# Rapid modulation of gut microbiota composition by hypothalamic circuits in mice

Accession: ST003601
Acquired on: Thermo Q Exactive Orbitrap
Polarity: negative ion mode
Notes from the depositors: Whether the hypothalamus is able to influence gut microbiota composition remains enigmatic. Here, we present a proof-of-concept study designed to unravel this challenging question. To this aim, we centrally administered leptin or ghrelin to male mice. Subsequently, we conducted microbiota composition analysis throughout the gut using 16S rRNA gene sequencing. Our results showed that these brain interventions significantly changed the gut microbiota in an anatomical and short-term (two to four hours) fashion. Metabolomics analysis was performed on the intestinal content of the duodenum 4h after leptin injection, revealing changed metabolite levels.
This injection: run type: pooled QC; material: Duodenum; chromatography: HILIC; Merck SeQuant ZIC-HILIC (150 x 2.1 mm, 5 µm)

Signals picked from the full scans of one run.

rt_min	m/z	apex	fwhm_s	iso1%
4.82	99.0096	1.3e5	29	-
4.82	332.1462	1.3e5	16	-
4.82	308.0811	1.2e5	26	-
4.82	237.0257	1.2e5	26	-
4.82	166.0155	1.2e5	36	-
4.82	182.9779	1.2e5	78	-
4.82	112.9910	1.1e5	55	-
4.82	84.0096	1.1e5	33	-
4.82	82.9465	9.6e4	26	-
4.82	124.0165	9.4e4	49	-
4.82	265.1476	9.3e4	26	-
4.82	155.8753	8.5e4	16	-
4.82	175.0033	8.4e4	62	-
4.82	238.0206	8.4e4	39	-
4.82	127.0161	7.6e4	65	-
4.82	128.9300	7.5e4	59	-
4.82	422.1530	7.2e4	32	-
4.82	126.0209	7.0e4	39	-
4.82	330.1308	6.6e4	26	-
4.82	363.1299	6.2e4	16	-
4.82	241.0124	5.9e4	29	-
4.82	721.5044	5.9e4	13	-
4.82	163.0263	5.8e4	20	-
4.82	142.9994	5.7e4	16	-
4.82	140.9816	5.3e4	55	-
4.82	700.3511	5.1e4	13	-
4.82	268.0306	5.0e4	23	-
4.82	160.8980	4.5e4	23	-
4.82	310.9318	4.5e4	39	-
4.82	697.4831	4.5e4	46	-
4.82	107.9950	4.0e4	30	-
4.82	151.9999	3.8e4	59	-
4.82	139.0160	3.8e4	16	-
4.82	165.0205	3.7e4	49	-
4.82	344.9795	3.5e4	59	-
4.82	649.3605	3.4e4	23	-
4.82	543.2619	3.4e4	32	-
4.82	190.9295	3.3e4	13	-
4.82	847.4404	3.3e4	20	-
4.82	137.9765	3.2e4	23	-
4.88	134.8661	7.6e5	20	-
4.88	254.0153	6.5e5	26	-
4.88	570.3110	6.5e5	20	34
4.88	211.0289	5.0e5	29	-
4.88	231.9319	4.5e5	29	-
4.88	175.0257	4.5e5	46	-
4.88	136.8644	3.3e5	20	-
4.88	207.0516	2.6e5	17	-
4.88	245.1142	2.4e5	17	-
4.88	350.1280	2.2e5	36	-
4.88	116.9299	2.0e5	26	-
4.88	167.0571	1.8e5	13	-
4.88	115.9220	1.7e5	124	-
4.88	154.9998	1.6e5	33	-
4.88	259.0223	1.5e5	20	-
4.88	157.0284	1.4e5	16	-
4.88	137.9679	1.4e5	33	-
4.88	80.9656	1.4e5	20	-
4.88	188.0571	1.2e5	33	-
4.88	286.0414	1.2e5	20	-
4.88	507.2231	1.1e5	16	-
4.88	329.0815	1.1e5	32	-
4.88	359.1574	1.1e5	36	-
4.88	189.0415	1.1e5	26	-
4.88	417.1997	9.1e4	20	-
4.88	168.0160	8.7e4	20	-
4.88	740.5222	8.5e4	23	-
4.88	186.0418	8.5e4	26	-
4.88	118.9054	8.4e4	46	-
4.88	218.0132	8.1e4	29	-
4.88	122.9771	7.9e4	23	-
4.88	210.0414	7.6e4	13	-
4.88	145.0154	7.2e4	20	-
4.88	191.0205	6.9e4	33	-
4.88	289.0153	6.6e4	30	-
4.88	156.0063	6.0e4	36	-
4.88	195.0340	5.9e4	32	-
4.88	205.0721	5.8e4	13	-
4.88	110.9770	5.7e4	26	-
4.88	69.0095	5.5e4	52	-
4.88	212.9995	5.5e4	17	-
4.88	311.1685	5.5e4	65	-
4.88	116.9084	5.4e4	55	-
4.88	236.0051	5.3e4	20	-
4.88	63.9926	5.3e4	39	-
4.88	84.9436	5.2e4	59	-
4.88	133.0155	5.2e4	20	-
4.88	187.9424	5.2e4	43	-
4.88	221.0307	4.9e4	33	-
4.88	245.9471	4.5e4	20	-
4.88	117.9300	4.4e4	16	-
4.88	325.1842	4.3e4	55	-
4.88	410.1680	4.2e4	16	-
4.88	525.2696	4.1e4	16	-
4.88	674.3538	3.8e4	13	-
4.93	556.3322	2.3e5	23	-
4.93	738.5092	1.9e5	20	40
4.93	530.2788	1.9e5	26	32
4.93	255.0723	1.8e5	29	-
4.93	255.0885	1.7e5	16	-
4.93	467.1882	1.6e5	13	-
4.93	225.0078	1.6e5	33	-
4.93	440.1695	1.4e5	13	-
4.93	411.1081	1.4e5	13	-
4.93	153.0238	1.4e5	17	-
4.93	211.0022	1.3e5	26	-
4.93	392.1749	1.0e5	20	-
4.93	72.9933	8.6e4	42	-
4.93	139.0049	8.2e4	46	-
4.93	100.0049	8.2e4	42	-
4.93	664.3381	6.3e4	17	-
4.93	138.8614	6.2e4	13	-
4.93	122.0261	5.9e4	52	-
4.93	577.1599	5.9e4	26	-
4.93	211.0828	5.8e4	33	-
4.93	152.9874	5.8e4	23	-
4.93	136.0163	5.7e4	62	-
4.93	177.0417	5.5e4	23	-
4.93	152.9969	5.4e4	52	-
4.93	89.0280	5.4e4	20	-
4.93	362.9735	5.1e4	65	-
4.93	380.1751	5.0e4	52	-
4.93	403.1837	4.9e4	26	-
4.93	192.0346	4.8e4	20	-
4.93	199.0384	4.5e4	20	-
4.93	465.2991	3.6e4	16	-
4.93	158.0106	3.5e4	20	-
4.93	99.9268	3.3e4	20	-
4.99	375.1313	2.6e5	16	-
4.99	183.0053	1.2e5	46	-
4.99	392.1389	1.1e5	26	-
4.99	305.0127	7.0e4	23	-
4.99	126.9539	5.8e4	26	-
4.99	164.0478	4.0e4	49	-
4.99	188.0107	3.8e4	43	-
5.04	291.0985	7.9e5	20	18
5.04	756.3417	6.6e5	16	38
5.04	129.0206	5.4e5	36	-
5.04	333.0940	4.3e5	16	16
5.04	111.0214	3.9e5	20	-
5.04	182.9827	3.9e5	29	-
5.04	390.0979	1.4e5	13	-
5.04	742.3604	1.3e5	13	-
5.04	159.0311	1.2e5	30	-
5.04	125.0005	7.3e4	59	-
5.04	714.5096	6.3e4	36	-
5.04	239.0596	6.0e4	16	-
5.04	151.0154	5.5e4	30	-
5.04	193.0363	4.7e4	91	-
5.04	91.0180	3.1e4	55	-
5.10	371.0056	3.0e5	16	-
5.10	187.0037	1.8e5	16	-
5.10	200.0571	1.8e5	13	-
5.10	423.0469	1.4e5	13	-
5.10	108.0214	1.4e5	13	-
5.10	539.1803	1.3e5	20	41
5.10	61.9863	1.2e5	23	-
5.10	443.1314	1.2e5	13	-
5.10	151.0760	1.0e5	13	-
5.10	110.0260	8.9e4	23	-
5.10	244.0592	8.7e4	16	-
5.10	328.0789	7.3e4	13	-
5.10	72.2684	6.5e4	13	-
5.10	380.0409	5.4e4	13	-
5.10	84.2640	4.8e4	16	-
5.15	132.9930	7.7e5	49	-
5.15	257.0527	6.9e5	16	-
5.15	664.3032	4.3e5	16	31
5.15	265.0187	3.6e5	16	-
5.15	197.0323	2.6e5	16	-
5.15	278.9693	1.1e5	13	-
5.15	362.1027	1.0e5	13	-
5.15	173.0474	3.4e4	39	-
5.21	182.9982	3.0e5	55	-
5.21	158.0469	1.1e5	23	-
5.21	437.2674	4.8e4	16	-
5.26	155.0474	9.0e4	16	-
5.26	159.0674	3.6e4	20	-
5.31	111.0101	1.3e5	49	-
5.31	236.0529	1.3e5	16	-
5.31	183.0005	1.0e5	36	-
5.31	229.0097	9.5e4	43	-
5.31	688.3517	4.2e4	13	-
5.37	163.0622	2.7e5	16	-
5.37	85.0299	1.1e5	65	-
5.37	221.0128	5.2e4	26	-
5.42	132.8690	6.4e5	29	-
5.42	145.0153	4.4e5	16	-
5.42	134.8663	3.6e5	26	-
5.42	136.8643	1.7e5	29	-
5.42	135.0326	1.4e5	20	-
5.42	239.9975	8.8e4	36	-
5.42	401.1570	7.1e4	16	-
5.42	447.1345	5.9e4	26	-
5.42	142.9300	2.9e4	23	-
5.48	706.3133	8.1e4	49	-
5.48	325.1841	3.6e4	29	-
5.48	265.1477	3.5e4	20	-
5.48	133.9964	3.4e4	29	-
5.53	185.0573	4.7e4	13	-
